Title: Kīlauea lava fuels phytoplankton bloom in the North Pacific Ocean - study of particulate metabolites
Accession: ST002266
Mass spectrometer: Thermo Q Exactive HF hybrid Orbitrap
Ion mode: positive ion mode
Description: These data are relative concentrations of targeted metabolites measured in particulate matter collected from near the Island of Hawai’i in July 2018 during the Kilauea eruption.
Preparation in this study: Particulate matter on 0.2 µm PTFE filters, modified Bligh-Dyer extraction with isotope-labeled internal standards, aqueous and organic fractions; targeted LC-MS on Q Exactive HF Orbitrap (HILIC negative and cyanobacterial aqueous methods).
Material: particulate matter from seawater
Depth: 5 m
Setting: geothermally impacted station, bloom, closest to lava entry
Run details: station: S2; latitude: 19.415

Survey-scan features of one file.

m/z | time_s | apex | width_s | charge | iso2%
245.136 | 104 | 7.5e4 | 6 | - | -
172.996 | 104 | 3.9e4 | 2 | - | -
141.054 | 105 | 3.9e4 | 16 | - | -
180.575 | 105 | 5.9e4 | 5 | - | -
176.972 | 105 | 6.3e5 | 164 | - | -
134.063 | 105 | 1.3e5 | 5 | - | -
117.960 | 105 | 9.5e4 | 120 | - | -
281.150 | 105 | 4.7e4 | 3 | - | -
111.969 | 106 | 1.6e5 | 174 | - | -
141.983 | 106 | 8.0e4 | 1 | - | -
115.076 | 106 | 6.6e4 | 95 | - | -
200.991 | 106 | 5.6e4 | 1 | - | -
116.053 | 106 | 3.8e4 | 4 | - | -
193.144 | 106 | 1.3e5 | 6 | - | -
215.125 | 106 | 8.3e5 | 6 | 1 | -
238.201 | 106 | 7.0e4 | 5 | - | -
270.134 | 107 | 8.9e4 | 4 | - | -
111.522 | 107 | 5.1e4 | 3 | - | -
103.032 | 107 | 4.0e4 | 26 | - | -
173.958 | 107 | 3.9e4 | 25 | - | -
141.983 | 107 | 9.6e4 | 4 | - | -
115.964 | 108 | 2.4e5 | 84 | - | -
94.547 | 108 | 1.6e5 | 13 | - | -
295.129 | 108 | 8.7e4 | 5 | - | -
130.159 | 109 | 7.3e5 | 3 | 1 | -
112.967 | 109 | 7.0e4 | 128 | - | -
296.136 | 109 | 5.4e4 | 3 | - | -
200.991 | 109 | 4.8e4 | 4 | - | -
213.283 | 109 | 5.2e4 | 13 | - | -
214.900 | 109 | 4.8e4 | 13 | - | -
112.076 | 109 | 4.2e4 | 75 | - | -
284.149 | 109 | 9.3e4 | 5 | - | -
229.105 | 110 | 4.3e4 | 5 | - | -
141.983 | 110 | 8.1e4 | 5 | - | -
172.996 | 110 | 4.2e4 | 3 | - | -
140.068 | 111 | 7.2e4 | 138 | - | -
172.996 | 111 | 4.1e4 | 2 | - | -
111.021 | 112 | 5.6e5 | 23 | - | -
180.575 | 112 | 5.4e4 | 5 | - | -
222.609 | 112 | 5.2e4 | 17 | - | -
99.014 | 112 | 8.9e4 | 11 | - | -
111.522 | 112 | 6.2e4 | 4 | - | -
385.110 | 113 | 2.1e5 | 3 | - | -
407.092 | 113 | 5.9e4 | 3 | - | -
94.546 | 114 | 1.4e5 | 7 | - | -
180.574 | 114 | 5.2e4 | 6 | - | -
180.990 | 114 | 8.8e4 | 348 | - | -
141.983 | 115 | 7.4e4 | 2 | - | -
173.960 | 116 | 4.2e4 | 30 | - | -
172.996 | 116 | 3.9e4 | 5 | - | -
171.102 | 116 | 6.1e4 | 34 | - | -
192.093 | 116 | 1.0e5 | 3 | - | -
209.119 | 116 | 8.9e4 | 3 | - | -
147.066 | 116 | 5.1e4 | 3 | - | -
94.546 | 117 | 1.6e5 | 8 | - | -
144.081 | 117 | 4.8e4 | 5 | - | -
230.098 | 117 | 4.3e4 | 3 | - | -
159.092 | 117 | 4.6e4 | 2 | - | -
227.079 | 117 | 7.5e4 | 3 | - | -
146.060 | 117 | 7.0e4 | 3 | - | -
130.065 | 117 | 5.1e4 | 6 | - | -
141.983 | 118 | 8.1e4 | 2 | - | -
180.574 | 119 | 4.1e4 | 7 | - | -
246.170 | 120 | 5.8e4 | 6 | - | -
111.522 | 120 | 5.3e4 | 5 | - | -
149.956 | 120 | 3.8e4 | 35 | - | -
141.983 | 121 | 8.7e4 | 3 | - | -
263.139 | 121 | 4.2e4 | 3 | - | -
226.053 | 122 | 1.7e5 | 251 | - | -
111.522 | 123 | 6.1e4 | 5 | - | -
141.984 | 123 | 7.9e4 | 3 | - | -
169.086 | 123 | 5.8e4 | 74 | - | -
287.034 | 123 | 4.1e4 | 3 | - | -
150.085 | 124 | 1.4e5 | 3 | - | -
168.096 | 124 | 1.3e5 | 3 | - | -
167.034 | 124 | 7.3e4 | 3 | - | -
246.007 | 124 | 4.9e4 | 4 | - | -
210.998 | 124 | 3.8e4 | 7 | - | -
108.518 | 125 | 4.5e4 | 67 | - | -
141.983 | 125 | 8.9e4 | 2 | - | -
167.070 | 125 | 4.0e4 | 8 | - | -
180.574 | 125 | 4.1e4 | 5 | - | -
200.991 | 126 | 6.1e4 | 34 | - | -
327.201 | 126 | 5.3e5 | 3 | 1 | -
349.183 | 126 | 4.7e5 | 3 | 1 | -
372.259 | 126 | 2.3e5 | 3 | 1 | -
99.014 | 126 | 9.0e4 | 11 | - | -
222.609 | 126 | 4.8e4 | 8 | - | -
298.097 | 127 | 6.9e4 | 3 | - | -
94.546 | 128 | 1.4e5 | 10 | - | -
253.191 | 128 | 6.1e4 | 3 | - | -
314.092 | 128 | 6.0e4 | 3 | - | -
183.063 | 128 | 5.0e4 | 3 | - | -
240.054 | 128 | 4.4e4 | 3 | - | -
114.967 | 128 | 6.1e4 | 140 | - | -
478.283 | 128 | 3.9e4 | 4 | - | -
136.076 | 129 | 8.9e4 | 4 | - | -
141.983 | 129 | 8.7e4 | 4 | - | -
171.101 | 129 | 5.4e4 | 11 | - | -
172.996 | 129 | 4.3e4 | 23 | - | -
358.207 | 130 | 1.5e5 | 3 | 1 | -
363.163 | 130 | 4.6e4 | 3 | - | -
212.092 | 131 | 5.5e4 | 4 | - | -
111.522 | 131 | 4.9e4 | 5 | - | -
227.175 | 132 | 8.2e4 | 4 | - | -
124.041 | 132 | 3.6e5 | 13 | - | -
141.983 | 132 | 7.6e4 | 2 | - | -
284.149 | 133 | 2.7e5 | 4 | 1 | -
94.546 | 133 | 1.6e5 | 16 | - | -
180.574 | 133 | 6.1e4 | 2 | - | -
231.116 | 134 | 5.4e5 | 128 | - | -
215.090 | 134 | 2.5e5 | 101 | - | -
354.033 | 134 | 8.7e4 | 45 | - | -
142.996 | 134 | 6.3e4 | 35 | - | -
186.185 | 134 | 3.9e4 | 97 | - | -
316.053 | 134 | 5.3e4 | 49 | - | -
100.033 | 134 | 4.4e4 | 48 | - | -
159.030 | 135 | 1.1e5 | 139 | - | -
255.011 | 135 | 9.4e4 | 49 | - | -
180.574 | 135 | 4.7e4 | 5 | - | -
222.611 | 135 | 4.5e4 | 3 | - | -
298.042 | 135 | 4.3e4 | 18 | - | -
110.522 | 135 | 1.9e5 | 74 | - | -
111.522 | 135 | 5.4e4 | 5 | - | -
141.983 | 135 | 7.5e4 | 4 | - | -
158.118 | 135 | 5.2e4 | 8 | - | -
223.064 | 135 | 3.9e4 | 114 | - | -
142.004 | 136 | 8.9e4 | 70 | - | -
245.096 | 136 | 4.0e4 | 151 | - | -
265.155 | 136 | 3.8e4 | 3 | - | -
259.148 | 136 | 3.9e5 | 123 | - | -
215.087 | 137 | 1.2e5 | 120 | - | -
208.575 | 137 | 5.1e4 | 11 | - | -
176.554 | 138 | 3.5e5 | 109 | - | -
141.984 | 138 | 8.8e4 | 3 | - | -
155.975 | 138 | 4.9e4 | 78 | - | -
217.089 | 138 | 1.8e5 | 110 | - | -
184.540 | 138 | 5.7e4 | 9 | - | -
260.151 | 138 | 5.6e4 | 25 | - | -
128.107 | 138 | 5.2e4 | 8 | - | -
174.113 | 139 | 7.3e4 | 4 | - | -
148.112 | 139 | 4.7e4 | 73 | - | -
293.081 | 139 | 3.9e4 | 4 | - | -
223.097 | 139 | 1.0e5 | 182 | - | -
155.070 | 139 | 6.8e4 | 12 | - | -
156.102 | 139 | 4.5e4 | 4 | - | -
180.574 | 140 | 6.0e4 | 6 | - | -
111.522 | 140 | 5.8e4 | 2 | - | -
172.977 | 140 | 7.9e4 | 132 | - | -
159.011 | 140 | 5.8e4 | 67 | - | -
178.991 | 140 | 1.0e5 | 82 | - | -
101.097 | 140 | 3.8e4 | 119 | - | -
111.021 | 140 | 5.5e5 | 83 | - | -
126.972 | 140 | 1.4e5 | 137 | - | -
99.014 | 140 | 8.5e4 | 11 | - | -
214.064 | 140 | 5.9e4 | 12 | - | -
126.956 | 140 | 4.1e4 | 81 | - | -
164.126 | 141 | 2.8e5 | 1 | - | -
200.972 | 141 | 1.7e5 | 145 | - | -
245.186 | 141 | 1.2e5 | 4 | - | -
174.070 | 141 | 7.1e4 | 3 | - | -
125.964 | 141 | 6.5e4 | 41 | - | -
229.072 | 141 | 5.3e4 | 164 | - | -
147.642 | 141 | 8.6e4 | 1 | - | -
148.572 | 141 | 8.4e4 | 4 | - | -
181.127 | 141 | 7.7e4 | 3 | - | -
213.283 | 141 | 6.3e4 | 13 | - | -
228.105 | 141 | 6.3e4 | 119 | - | -
171.102 | 141 | 5.3e4 | 7 | - | -
166.991 | 141 | 5.2e4 | 16 | - | -
180.575 | 141 | 4.7e4 | 4 | - | -
121.095 | 141 | 1.4e5 | 3 | - | -
141.983 | 141 | 9.4e4 | 6 | - | -
183.989 | 141 | 8.3e4 | 58 | - | -
133.975 | 141 | 6.8e4 | 100 | - | -
197.154 | 141 | 4.2e4 | 20 | - | -
102.013 | 142 | 1.7e5 | 202 | - | -
275.889 | 142 | 1.3e5 | 145 | - | -
146.092 | 142 | 1.1e5 | 3 | - | -
222.609 | 142 | 8.3e4 | 5 | - | -
97.515 | 142 | 7.5e4 | 83 | - | -
248.051 | 142 | 7.1e4 | 162 | - | -
96.961 | 142 | 6.6e4 | 99 | - | -
133.086 | 142 | 6.0e4 | 3 | - | -
378.215 | 142 | 5.4e4 | 3 | - | -
119.080 | 142 | 5.0e4 | 2 | - | -
119.072 | 142 | 4.5e4 | 2 | - | -
163.117 | 142 | 4.3e4 | 4 | - | -
134.093 | 142 | 2.7e5 | 3 | - | -
245.159 | 142 | 2.0e5 | 3 | 1 | -
91.028 | 142 | 1.1e5 | 229 | - | -
120.089 | 142 | 8.4e4 | 3 | - | -
117.067 | 142 | 4.7e4 | 3 | - | -
164.126 | 142 | 7.0e5 | 3 | - | -
124.041 | 142 | 3.5e5 | 4 | - | -
146.093 | 142 | 2.1e5 | 4 | - | -
132.004 | 142 | 1.3e5 | 330 | - | -
118.073 | 142 | 8.8e4 | 3 | - | -
139.982 | 142 | 7.4e4 | 196 | - | -
181.988 | 142 | 5.1e4 | 19 | - | -
154.967 | 142 | 5.0e4 | 34 | - | -
259.152 | 142 | 4.1e4 | 8 | - | -
115.964 | 143 | 2.0e5 | 73 | - | -
263.926 | 143 | 3.9e4 | 111 | - | -
151.091 | 143 | 1.2e5 | 4 | - | -
177.132 | 143 | 5.1e4 | 4 | - | -
172.996 | 143 | 4.9e4 | 6 | - | -
197.097 | 144 | 1.2e5 | 3 | - | -
183.989 | 144 | 7.4e4 | 107 | - | -
160.133 | 144 | 6.9e4 | 4 | - | -
142.123 | 144 | 5.4e4 | 4 | - | -
179.086 | 144 | 4.6e4 | 3 | - | -
214.900 | 144 | 6.1e4 | 13 | - | -
222.610 | 145 | 5.0e4 | 10 | - | -
214.116 | 145 | 4.3e4 | 8 | - | -
99.014 | 145 | 9.2e4 | 6 | - | -
141.983 | 145 | 7.8e4 | 2 | - | -
180.574 | 145 | 4.1e4 | 3 | - | -
111.522 | 146 | 6.6e4 | 5 | - | -
124.041 | 146 | 3.4e5 | 5 | - | -
172.996 | 146 | 4.5e4 | 6 | - | -
111.522 | 147 | 4.6e4 | 3 | - | -
222.608 | 147 | 4.3e4 | 4 | - | -
113.017 | 147 | 3.9e4 | 85 | - | -
171.101 | 147 | 4.8e4 | 2 | - | -
190.072 | 148 | 2.8e5 | 5 | 1 | -
141.983 | 149 | 7.5e4 | 4 | - | -
265.155 | 149 | 5.9e4 | 4 | - | -
124.041 | 151 | 3.2e5 | 5 | - | -
208.064 | 151 | 5.7e4 | 3 | - | -
200.991 | 152 | 5.3e4 | 32 | - | -
141.984 | 152 | 7.6e4 | 2 | - | -
111.522 | 152 | 4.8e4 | 5 | - | -
99.014 | 153 | 8.6e4 | 13 | - | -
171.101 | 154 | 4.8e4 | 7 | - | -
171.101 | 155 | 4.5e4 | 4 | - | -
245.186 | 155 | 9.0e4 | 4 | - | -
141.983 | 156 | 6.9e4 | 3 | - | -
124.041 | 156 | 2.9e5 | 8 | - | -
230.106 | 156 | 4.0e4 | 4 | - | -
94.546 | 156 | 1.2e5 | 12 | - | -
295.165 | 156 | 3.7e4 | 3 | - | -
111.522 | 157 | 4.9e4 | 3 | - | -
256.044 | 157 | 4.5e4 | 6 | - | -
141.983 | 157 | 7.2e4 | 3 | - | -
213.283 | 158 | 5.1e4 | 7 | - | -
214.900 | 158 | 5.1e4 | 7 | - | -
167.055 | 158 | 4.9e4 | 3 | - | -
172.996 | 158 | 4.1e4 | 9 | - | -
111.522 | 158 | 4.3e4 | 3 | - | -
206.067 | 159 | 1.7e5 | 4 | - | -
222.609 | 159 | 5.0e4 | 12 | - | -
180.575 | 159 | 3.8e4 | 5 | - | -
324.192 | 159 | 6.9e4 | 4 | - | -
171.102 | 159 | 4.8e4 | 6 | - | -
99.014 | 160 | 8.1e4 | 7 | - | -
214.064 | 161 | 5.7e4 | 15 | - | -
141.984 | 161 | 7.2e4 | 6 | - | -
222.610 | 161 | 4.0e4 | 2 | - | -
160.023 | 162 | 8.0e4 | 123 | - | -
111.522 | 162 | 4.0e4 | 3 | - | -
216.096 | 163 | 1.5e5 | 38 | - | -
102.128 | 163 | 1.1e5 | 2 | - | -
214.115 | 163 | 5.3e4 | 21 | - | -
180.574 | 163 | 4.2e4 | 3 | - | -
245.159 | 164 | 1.3e5 | 4 | 1 | -
141.984 | 165 | 7.1e4 | 3 | - | -
171.101 | 166 | 4.1e4 | 1 | - | -
160.987 | 166 | 3.8e4 | 71 | - | -
172.996 | 167 | 3.8e4 | 4 | - | -
124.041 | 167 | 2.7e5 | 4 | - | -
222.610 | 167 | 4.2e4 | 2 | - | -
371.228 | 167 | 2.1e5 | 5 | 1 | -
180.575 | 167 | 4.0e4 | 4 | - | -
393.210 | 168 | 1.8e5 | 5 | 1 | -
171.101 | 168 | 4.1e4 | 3 | - | -
172.996 | 168 | 4.0e4 | 4 | - | -
416.286 | 168 | 1.3e5 | 5 | - | -
111.522 | 169 | 4.0e4 | 2 | - | -
225.123 | 169 | 3.8e4 | 5 | - | -
208.097 | 170 | 4.2e4 | 5 | - | -
213.283 | 170 | 5.1e4 | 8 | - | -
214.900 | 170 | 5.1e4 | 8 | - | -
141.983 | 170 | 6.0e4 | 5 | - | -
330.034 | 171 | 1.1e5 | 5 | 1 | 100
99.014 | 171 | 7.7e4 | 10 | - | -
214.064 | 171 | 4.2e4 | 1 | - | -
172.996 | 172 | 4.5e4 | 15 | - | -
150.014 | 172 | 4.1e5 | 201 | - | -
124.041 | 172 | 2.7e5 | 8 | - | -
171.101 | 172 | 4.9e4 | 4 | - | -
145.000 | 173 | 7.4e4 | 159 | - | -
111.522 | 173 | 4.2e4 | 5 | - | -
214.115 | 173 | 5.0e4 | 2 | - | -
222.611 | 174 | 4.2e4 | 7 | - | -
402.234 | 174 | 1.1e5 | 4 | 1 | -
141.983 | 174 | 6.5e4 | 8 | - | -
146.093 | 175 | 1.1e5 | 4 | - | -
177.132 | 175 | 9.5e4 | 4 | - | -
148.019 | 176 | 3.9e5 | 255 | - | -
171.101 | 177 | 4.5e4 | 8 | - | -
99.014 | 177 | 7.6e4 | 2 | - | -
100.033 | 177 | 4.6e4 | 53 | - | -
214.064 | 177 | 4.3e4 | 5 | - | -
122.019 | 178 | 3.8e5 | 172 | - | -
163.133 | 178 | 1.4e5 | 5 | - | -
199.997 | 178 | 3.9e4 | 123 | - | -
135.965 | 179 | 4.2e4 | 154 | - | -
185.115 | 179 | 8.4e4 | 5 | - | -
99.014 | 179 | 7.6e4 | 14 | - | -
226.107 | 179 | 6.1e4 | 5 | - | -
190.032 | 180 | 5.5e4 | 3 | - | -
219.078 | 182 | 9.4e4 | 2 | - | -
200.991 | 182 | 5.3e4 | 15 | - | -
171.101 | 183 | 3.9e4 | 3 | - | -
141.984 | 183 | 6.6e4 | 8 | - | -
99.532 | 184 | 4.1e5 | 210 | - | -
214.116 | 184 | 5.2e4 | 13 | - | -
179.086 | 184 | 4.7e4 | 3 | - | -
158.549 | 184 | 7.7e4 | 4 | - | -
198.100 | 184 | 6.6e4 | 4 | - | -
197.097 | 184 | 6.2e5 | 4 | 1 | -
151.091 | 184 | 5.7e5 | 4 | 1 | -
218.073 | 184 | 3.9e5 | 4 | - | -
219.079 | 184 | 1.5e5 | 4 | - | -
241.149 | 184 | 7.7e4 | 4 | - | -
178.080 | 185 | 1.5e5 | 4 | - | -
150.560 | 185 | 4.4e4 | 4 | - | -
186.149 | 185 | 3.9e4 | 4 | - | -
149.079 | 185 | 9.3e4 | 5 | - | -
275.064 | 185 | 7.0e4 | 4 | - | -
213.283 | 185 | 5.8e4 | 7 | - | -
214.901 | 185 | 5.3e4 | 6 | - | -
195.085 | 186 | 6.9e4 | 5 | - | -
113.096 | 186 | 5.5e4 | 6 | - | -
228.069 | 186 | 4.0e5 | 273 | - | -
232.120 | 187 | 5.7e4 | 88 | - | -
171.101 | 187 | 3.9e4 | 4 | - | -
255.944 | 188 | 6.3e4 | 196 | - | -
216.096 | 189 | 1.5e5 | 40 | - | -
214.064 | 191 | 5.8e4 | 13 | - | -
439.102 | 191 | 1.9e5 | 4 | 1 | -
172.996 | 191 | 3.8e4 | 9 | - | -
124.041 | 193 | 2.3e5 | 14 | - | -
214.115 | 193 | 4.2e4 | 5 | - | -
99.014 | 193 | 7.4e4 | 6 | - | -
171.101 | 195 | 4.4e4 | 4 | - | -
141.983 | 196 | 6.3e4 | 67 | - | -
111.522 | 196 | 4.0e4 | 23 | - | -
213.283 | 197 | 4.3e4 | 11 | - | -
214.901 | 197 | 4.1e4 | 8 | - | -
123.044 | 198 | 6.9e4 | 5 | - | -
111.522 | 198 | 4.0e4 | 3 | - | -
172.996 | 200 | 4.1e4 | 34 | - | -
111.522 | 202 | 4.5e4 | 2 | - | -
124.070 | 202 | 4.0e4 | 4 | - | -
171.102 | 202 | 4.3e4 | 11 | - | -
120.024 | 203 | 8.6e5 | 3 | - | -
99.014 | 203 | 7.0e4 | 3 | - | -
124.041 | 203 | 2.3e5 | 5 | - | -
197.081 | 203 | 6.3e4 | 7 | - | -
179.070 | 204 | 7.5e4 | 5 | - | -
151.075 | 204 | 6.3e4 | 7 | - | -
111.522 | 205 | 4.1e4 | 4 | - | -
105.070 | 205 | 4.1e4 | 11 | - | -
99.014 | 206 | 6.1e4 | 9 | - | -
324.192 | 208 | 5.9e4 | 4 | - | -
188.563 | 209 | 1.5e5 | 38 | - | -
222.611 | 209 | 4.2e4 | 4 | - | -
94.547 | 209 | 7.9e4 | 5 | - | -
124.041 | 210 | 2.4e5 | 23 | - | -
111.522 | 210 | 4.2e4 | 3 | - | -
176.013 | 211 | 2.4e5 | 316 | - | -
229.202 | 211 | 6.6e4 | 4 | - | -
433.030 | 212 | 1.2e5 | 50 | 2 | -
418.553 | 213 | 4.6e4 | 9 | - | -
111.021 | 214 | 4.4e5 | 12 | - | -
163.039 | 215 | 1.6e5 | 5 | - | -
99.014 | 215 | 6.5e4 | 2 | - | -
251.185 | 215 | 9.1e4 | 8 | - | -
273.167 | 215 | 1.1e5 | 8 | - | -
99.014 | 216 | 5.9e4 | 3 | - | -
214.064 | 216 | 4.2e4 | 9 | - | -
175.097 | 216 | 4.1e4 | 6 | - | -
254.070 | 217 | 5.7e4 | 5 | - | -
415.254 | 218 | 1.8e5 | 4 | 1 | -
460.312 | 218 | 1.1e5 | 4 | 1 | -
111.522 | 218 | 5.0e4 | 8 | - | -
120.024 | 218 | 7.9e5 | 4 | 1 | -
437.236 | 218 | 1.3e5 | 4 | 1 | -
188.563 | 219 | 1.4e5 | 3 | - | -
111.021 | 220 | 4.9e5 | 11 | - | -
116.002 | 220 | 3.9e5 | 319 | - | -
120.024 | 221 | 7.5e5 | 7 | - | -
241.105 | 221 | 5.7e4 | 3 | - | -
247.138 | 221 | 6.8e4 | 3 | - | -
216.095 | 222 | 1.1e5 | 20 | - | -
158.003 | 223 | 7.3e5 | 167 | - | -
446.260 | 223 | 1.2e5 | 3 | 1 | -
222.611 | 224 | 4.1e4 | 3 | - | -
